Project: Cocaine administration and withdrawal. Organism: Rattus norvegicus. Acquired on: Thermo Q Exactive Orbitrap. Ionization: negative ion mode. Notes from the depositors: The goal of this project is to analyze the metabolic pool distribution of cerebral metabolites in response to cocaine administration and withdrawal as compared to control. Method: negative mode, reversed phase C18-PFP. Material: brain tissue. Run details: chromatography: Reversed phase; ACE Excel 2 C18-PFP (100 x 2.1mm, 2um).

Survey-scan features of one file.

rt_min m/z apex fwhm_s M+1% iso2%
0.65 635.8 1.7e4 2 - -
0.65 559.7 1.7e4 4 - -
0.65 624.7 1.6e4 3 - -
0.65 716.9 1.5e4 4 - -
0.65 466.0 1.4e4 6 - -
0.65 594.8 1.3e4 3 - -
0.65 729.8 1.2e4 3 - -
0.65 859.9 3.3e4 3 - -
0.65 686.1 3.1e4 4 - -
0.65 450.9 3.1e4 3 - -
0.65 407.9 3.1e4 3 - -
0.65 976.3 3.1e4 2 - -
0.65 684.9 2.9e4 3 - -
0.65 272.0 2.7e4 2 - -
0.65 982.3 2.7e4 2 - -
0.65 648.9 2.7e4 3 - -
0.65 438.1 2.7e4 2 - -
0.65 695.9 2.6e4 2 - -
0.65 202.1 2.6e4 3 - -
0.65 473.0 2.6e4 3 - -
0.65 839.7 2.5e4 2 - -
0.65 917.7 2.5e4 4 55 -
0.65 498.6 2.5e4 5 - -
0.65 662.9 2.5e4 4 - -
0.65 770.7 2.5e4 3 70 -
0.65 535.0 2.5e4 4 - -
0.65 521.8 2.4e4 4 - -
0.65 849.8 2.4e4 3 - -
0.65 796.1 2.3e4 6 - -
0.65 864.3 2.3e4 2 - -
0.65 475.0 2.2e4 3 - -
0.65 679.7 2.2e4 4 - -
0.65 507.9 2.2e4 4 - -
0.65 797.6 2.2e4 4 66 -
0.65 835.8 2.2e4 4 - -
0.65 782.1 2.2e4 5 - -
0.65 172.1 2.2e4 2 - -
0.65 980.9 2.1e4 2 - -
0.65 557.6 2.1e4 4 - -
0.65 645.0 2.1e4 4 - -
